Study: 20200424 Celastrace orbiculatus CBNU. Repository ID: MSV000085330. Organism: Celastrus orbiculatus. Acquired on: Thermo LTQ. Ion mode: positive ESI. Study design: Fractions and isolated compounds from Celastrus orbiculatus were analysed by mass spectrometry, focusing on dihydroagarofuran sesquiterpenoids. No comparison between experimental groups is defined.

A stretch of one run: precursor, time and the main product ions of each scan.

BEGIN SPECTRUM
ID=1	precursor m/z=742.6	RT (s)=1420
m/z & int \\
443.4 & 34 \\
449.4 & 305 \\
461.5 & 134 \\
621.7 & 45 \\
639.5 & 202 \\
657.6 & 999 \\
675.5 & 575 \\
693.7 & 34 \\
END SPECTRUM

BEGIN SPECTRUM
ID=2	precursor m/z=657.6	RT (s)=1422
m/z & int \\
186.9 & 57 \\
247.3 & 55 \\
253.1 & 34 \\
265.2 & 80 \\
273.2 & 41 \\
313.1 & 43 \\
331.2 & 46 \\
365.2 & 34 \\
385.4 & 51 \\
389.3 & 58 \\
399.4 & 35 \\
425.4 & 106 \\
429.2 & 36 \\
443.6 & 135 \\
449.4 & 84 \\
451.5 & 82 \\
455.6 & 34 \\
479.5 & 80 \\
487.5 & 44 \\
497.5 & 95 \\
513.4 & 42 \\
515.4 & 134 \\
555.5 & 38 \\
577.6 & 53 \\
595.6 & 123 \\
613.5 & 97 \\
621.6 & 439 \\
639.6 & 999 \\
END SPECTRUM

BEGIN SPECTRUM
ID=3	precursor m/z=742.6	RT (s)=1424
m/z & int \\
447.4 & 31 \\
449.3 & 233 \\
461.5 & 154 \\
531.3 & 42 \\
621.6 & 52 \\
639.6 & 159 \\
657.6 & 999 \\
675.5 & 547 \\
END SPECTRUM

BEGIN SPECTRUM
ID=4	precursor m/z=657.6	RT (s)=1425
m/z & int \\
265.2 & 90 \\
293.3 & 41 \\
321.3 & 59 \\
325.2 & 30 \\
327.2 & 44 \\
331.5 & 40 \\
361.5 & 31 \\
425.4 & 109 \\
429.4 & 108 \\
437.6 & 32 \\
443.4 & 64 \\
449.4 & 170 \\
451.4 & 84 \\
469.5 & 53 \\
471.2 & 39 \\
473.4 & 58 \\
479.5 & 90 \\
487.4 & 50 \\
497.4 & 170 \\
515.4 & 68 \\
537.7 & 32 \\
565.4 & 34 \\
577.6 & 112 \\
595.6 & 64 \\
603.5 & 72 \\
613.5 & 93 \\
621.6 & 419 \\
639.6 & 999 \\
END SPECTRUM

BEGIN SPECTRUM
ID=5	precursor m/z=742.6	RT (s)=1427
m/z & int \\
447.3 & 40 \\
449.4 & 240 \\
461.4 & 183 \\
621.6 & 41 \\
639.6 & 200 \\
657.6 & 999 \\
675.5 & 596 \\
END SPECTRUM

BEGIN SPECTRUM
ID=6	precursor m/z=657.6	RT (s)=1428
m/z & int \\
237.2 & 32 \\
263.4 & 39 \\
265.1 & 31 \\
331.4 & 68 \\
387.4 & 73 \\
405.4 & 35 \\
425.3 & 33 \\
429.3 & 76 \\
443.5 & 63 \\
449.4 & 112 \\
451.3 & 104 \\
453.3 & 65 \\
469.5 & 61 \\
479.3 & 47 \\
487.4 & 39 \\
497.5 & 138 \\
515.3 & 75 \\
537.4 & 33 \\
565.5 & 33 \\
577.5 & 42 \\
595.8 & 81 \\
603.7 & 45 \\
621.6 & 356 \\
639.6 & 999 \\
END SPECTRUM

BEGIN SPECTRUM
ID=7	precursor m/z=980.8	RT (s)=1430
m/z & int \\
389.5 & 32 \\
413.4 & 49 \\
429.4 & 44 \\
431.4 & 31 \\
443.4 & 55 \\
449.3 & 463 \\
451.5 & 44 \\
497.4 & 30 \\
513.5 & 49 \\
515.3 & 86 \\
531.3 & 38 \\
587.3 & 36 \\
595.6 & 35 \\
603.5 & 71 \\
621.6 & 350 \\
639.5 & 855 \\
657.5 & 999 \\
699.6 & 490 \\
717.7 & 31 \\
877.6 & 44 \\
895.2 & 61 \\
895.8 & 669 \\
913.7 & 788 \\
931.7 & 73 \\
END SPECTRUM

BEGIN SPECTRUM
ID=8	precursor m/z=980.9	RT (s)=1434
m/z & int \\
331.3 & 59 \\
389.3 & 60 \\
413.4 & 39 \\
425.4 & 36 \\
429.5 & 75 \\
431.4 & 52 \\
443.4 & 99 \\
449.4 & 462 \\
469.5 & 33 \\
497.5 & 60 \\
513.3 & 42 \\
515.4 & 81 \\
531.3 & 33 \\
577.7 & 31 \\
587.4 & 50 \\
595.6 & 54 \\
603.6 & 69 \\
613.4 & 37 \\
621.5 & 400 \\
639.6 & 954 \\
657.0 & 45 \\
657.6 & 999 \\
699.5 & 423 \\
717.9 & 33 \\
895.8 & 643 \\
913.7 & 961 \\
931.6 & 112 \\
END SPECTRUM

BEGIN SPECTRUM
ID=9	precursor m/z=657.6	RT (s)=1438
m/z & int \\
207.4 & 37 \\
273.3 & 39 \\
291.3 & 31 \\
301.3 & 65 \\
327.5 & 32 \\
357.3 & 41 \\
387.4 & 51 \\
389.5 & 52 \\
411.4 & 36 \\
437.6 & 42 \\
443.5 & 72 \\
445.4 & 61 \\
449.5 & 102 \\
469.4 & 45 \\
479.4 & 34 \\
513.5 & 36 \\
515.7 & 44 \\
595.4 & 70 \\
603.8 & 60 \\
613.9 & 87 \\
621.6 & 177 \\
639.6 & 999 \\
END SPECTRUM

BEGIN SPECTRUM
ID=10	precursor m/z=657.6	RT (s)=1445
m/z & int \\
307.2 & 58 \\
312.9 & 39 \\
319.3 & 59 \\
329.3 & 41 \\
331.4 & 30 \\
389.5 & 37 \\
405.4 & 53 \\
411.4 & 42 \\
425.4 & 115 \\
443.4 & 143 \\
449.1 & 30 \\
451.5 & 38 \\
469.5 & 41 \\
533.5 & 41 \\
595.7 & 80 \\
613.8 & 53 \\
621.6 & 183 \\
639.5 & 999 \\
END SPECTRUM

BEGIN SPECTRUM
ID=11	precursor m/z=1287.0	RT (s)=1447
m/z & int \\
621.5 & 43 \\
639.5 & 49 \\
685.6 & 49 \\
941.8 & 63 \\
959.7 & 169 \\
977.7 & 85 \\
1201.9 & 999 \\
1219.8 & 106 \\
1268.8 & 258 \\
1286.9 & 322 \\
END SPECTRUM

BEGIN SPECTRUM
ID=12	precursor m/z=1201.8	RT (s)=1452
m/z & int \\
369.4 & 41 \\
385.3 & 49 \\
387.3 & 64 \\
479.4 & 119 \\
497.5 & 96 \\
559.5 & 131 \\
567.5 & 54 \\
577.5 & 166 \\
585.6 & 128 \\
589.6 & 46 \\
603.6 & 491 \\
621.6 & 718 \\
639.1 & 36 \\
639.7 & 170 \\
707.8 & 34 \\
817.7 & 85 \\
849.7 & 86 \\
863.8 & 999 \\
865.9 & 44 \\
879.7 & 46 \\
881.7 & 294 \\
905.9 & 45 \\
923.7 & 171 \\
927.7 & 32 \\
941.8 & 309 \\
959.8 & 389 \\
1184.0 & 178 \\
1201.9 & 631 \\
END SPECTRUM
